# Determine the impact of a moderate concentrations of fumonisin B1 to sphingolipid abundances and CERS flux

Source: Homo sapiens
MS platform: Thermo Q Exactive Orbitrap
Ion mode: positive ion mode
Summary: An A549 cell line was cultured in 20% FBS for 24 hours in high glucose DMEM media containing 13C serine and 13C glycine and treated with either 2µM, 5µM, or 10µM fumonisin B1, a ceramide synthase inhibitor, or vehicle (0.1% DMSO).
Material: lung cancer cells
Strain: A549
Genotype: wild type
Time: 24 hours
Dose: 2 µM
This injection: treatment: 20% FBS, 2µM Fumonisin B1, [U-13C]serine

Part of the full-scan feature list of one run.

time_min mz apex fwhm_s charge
9.53 614.485 1.4e5 5 -
9.53 538.445 2.8e5 5 -
9.53 408.311 2.4e5 4 -
9.53 663.454 2.3e5 6 1
9.53 422.326 1.6e5 6 -
9.54 429.240 1.8e6 6 1
9.54 819.518 1.1e6 5 1
9.54 383.331 3.2e5 5 1
9.54 646.474 1.9e5 7 -
9.54 778.553 1.9e5 12 -
9.54 547.509 1.8e5 9 -
9.54 910.631 1.7e5 8 -
9.56 901.521 3.5e5 4 -
9.56 357.147 1.8e5 13 -
9.56 495.270 1.6e5 6 -
9.57 399.326 1.9e5 4 -
9.57 497.382 1.7e5 32 -
9.58 397.147 2.3e5 6 -
9.58 358.332 2.1e5 6 -
9.58 575.503 1.8e5 11 -
9.58 822.579 1.8e5 5 -
9.59 783.575 4.0e5 3 1
9.59 388.342 3.9e5 6 -
9.59 734.526 1.9e5 10 -
9.59 710.455 1.9e5 4 1
9.59 1575.059 1.8e5 2 -
9.59 778.620 1.7e5 3 -
9.59 572.437 1.5e5 7 -
9.59 660.490 1.4e5 102 -
9.59 371.316 1.5e6 5 1
9.59 693.428 1.9e5 3 -
9.60 393.297 2.8e5 5 -
9.61 413.326 1.5e5 4 -
9.62 730.547 4.7e5 5 1
9.62 579.483 3.0e5 5 -
9.62 430.353 1.8e5 8 1
9.62 435.308 1.6e5 6 -
9.62 809.565 1.6e5 4 -
9.62 430.389 1.4e5 8 -
9.63 752.529 2.3e5 5 1
9.66 505.462 2.1e5 13 1
9.67 360.290 2.1e5 5 -
9.68 320.292 4.1e5 5 1
9.69 609.629 3.0e5 4 1
9.69 358.368 2.0e5 5 1
9.70 623.645 1.1e6 4 1
9.70 334.308 1.0e6 5 1
9.70 387.362 2.0e5 5 -
9.70 407.350 1.9e5 5 1
9.70 645.627 1.4e5 3 1
9.71 401.342 2.0e5 6 -
9.72 535.457 4.0e5 5 1
9.74 368.425 1.3e6 19 1
9.74 319.263 1.9e5 4 -
9.76 336.290 1.9e5 5 1
9.80 776.298 1.1e6 7 1
9.80 798.280 6.4e5 8 1
9.82 513.413 2.8e5 4 1
9.83 491.431 7.3e5 4 1
9.83 580.434 1.5e5 5 1
9.84 435.420 2.2e5 6 1
9.86 545.282 9.2e5 7 1
9.86 561.256 1.5e5 7 1
9.87 540.327 7.9e5 7 1
9.87 571.397 2.0e5 5 -
9.87 810.529 1.5e5 12 -
9.88 437.436 1.3e6 6 1
9.88 454.462 7.1e5 6 1
9.88 459.417 2.2e5 5 1
9.88 792.292 2.2e5 6 1
9.88 365.320 1.6e5 6 1
9.88 814.274 1.5e5 5 -
9.89 766.545 4.5e5 5 -
9.89 749.544 4.1e5 6 1
9.89 788.527 1.5e5 4 -
9.89 533.492 1.4e5 12 -
9.90 698.455 2.0e5 5 1
9.91 681.428 2.8e5 4 1
9.91 705.414 2.1e5 6 2
9.93 1382.885 5.3e5 4 1
9.93 1387.840 5.1e5 5 1
9.93 1365.858 4.8e5 5 1
9.93 772.302 2.3e5 8 1
9.93 716.405 1.4e5 4 2
9.94 464.431 1.1e6 4 1
9.94 447.404 1.0e6 5 1
9.94 606.450 2.5e5 7 -
9.94 505.462 2.5e5 9 -
9.94 679.405 2.2e5 4 2
9.94 689.895 2.1e5 4 2
9.94 790.313 1.8e5 8 -
9.94 1400.765 1.8e5 5 -
9.94 425.378 1.8e5 5 -
9.94 700.886 1.1e6 5 2
9.94 680.889 2.9e5 6 2
9.95 711.877 7.1e5 4 2
9.95 460.415 2.5e5 4 1
9.95 414.358 2.0e5 7 -
9.95 1390.275 1.5e5 3 -
9.95 815.484 1.4e5 13 1
9.96 478.368 1.5e6 5 1
9.96 776.233 8.1e5 5 1
9.96 796.263 4.0e5 13 -
9.96 469.387 2.7e5 5 -
9.96 678.904 2.6e5 5 1
9.96 414.228 2.2e5 4 1
9.98 647.512 3.0e5 5 1
9.98 529.459 2.0e5 8 -
9.99 489.467 3.0e5 7 1
10.00 385.346 3.8e5 5 1
10.00 697.659 3.7e5 4 1
10.00 1006.662 2.7e5 4 1
10.00 425.339 2.5e5 5 1
10.00 367.336 2.1e5 5 -
10.00 1169.717 1.9e5 3 1
10.00 531.475 1.3e6 5 1
10.00 744.563 1.0e6 6 1
10.00 321.315 7.9e5 5 1
10.00 507.477 6.6e5 7 1
10.00 766.544 5.7e5 5 1
10.00 526.520 4.8e5 6 1
10.00 524.504 3.5e5 7 -
10.00 887.553 1.8e5 6 -
10.00 303.305 1.7e5 5 -
10.00 376.298 1.6e5 4 -
10.00 797.267 1.5e5 10 -
10.00 355.070 1.5e5 13 -
10.00 996.460 1.4e5 8 -
10.01 1153.722 1.6e6 4 1
10.01 911.482 1.2e6 9 1
10.01 1175.704 8.8e5 5 1
10.01 509.493 3.1e5 6 1
10.01 905.474 2.9e5 9 -
10.01 545.491 2.4e5 6 -
10.01 1197.686 1.5e5 4 -
10.01 1066.543 1.4e5 5 1
10.02 890.503 1.7e6 9 -
10.02 429.373 4.3e5 9 1
10.02 568.530 2.1e5 8 1
10.02 1170.749 1.8e5 4 1
10.02 491.483 1.8e5 6 -
10.03 547.472 1.5e5 17 -
10.04 776.298 2.1e5 5 -
10.05 860.544 3.8e5 10 1
10.05 449.360 2.0e5 5 -
10.05 446.399 1.9e5 5 -
10.06 788.297 3.4e5 13 -
10.06 650.476 1.7e5 6 1
10.07 425.360 3.0e5 4 1
10.07 420.405 9.1e5 4 1
10.07 403.378 4.2e5 4 1
10.07 836.544 3.0e5 10 1
10.07 841.500 2.0e5 12 -
10.07 579.535 1.5e5 8 -
10.08 750.565 1.9e5 6 1
10.08 601.517 1.8e5 10 1
10.09 822.516 1.5e6 5 1
10.09 817.560 1.4e6 5 1
10.09 800.534 8.4e5 5 1
10.09 1229.738 1.8e5 6 1
10.09 824.581 1.7e5 32 1
10.09 577.519 1.6e5 22 1
10.09 596.562 1.6e5 6 -
10.10 867.518 1.8e6 5 1
10.10 831.497 5.6e5 5 1
10.10 844.498 5.3e5 5 1
10.10 906.478 1.6e5 9 -
10.10 969.440 1.5e5 9 -
10.11 541.532 2.2e5 3 1
10.12 1592.022 1.6e5 3 1
10.13 747.495 1.2e6 5 1
10.13 825.507 2.1e5 6 1
10.13 724.507 1.5e5 5 -
10.13 701.893 1.5e5 4 1
10.14 769.477 3.9e5 6 1
10.14 865.500 3.3e5 10 1
10.14 1358.817 3.2e5 4 1
10.14 843.519 2.0e5 4 1
10.14 756.272 1.5e5 12 -
10.14 1375.844 4.2e5 4 1
10.14 1380.799 3.6e5 5 1
10.15 955.570 1.6e5 4 1
10.16 934.641 1.6e6 5 1
10.16 420.319 2.3e5 20 -
10.16 939.597 2.2e5 5 1
10.16 350.342 1.7e5 5 -
10.17 673.528 6.5e5 5 1
10.17 387.289 2.2e5 15 1
10.17 756.311 2.2e5 14 -
10.17 441.298 2.1e5 18 -
10.19 419.316 8.3e5 18 -
10.19 472.113 1.7e5 5 -
10.19 1155.737 1.6e5 5 1
10.20 376.379 3.9e5 5 1
10.20 359.352 3.2e5 5 1
10.20 381.334 1.5e5 5 -
10.21 539.497 2.3e5 6 -
10.21 603.534 2.2e5 12 1
10.21 734.500 1.8e6 5 1
10.21 729.544 1.6e6 5 1
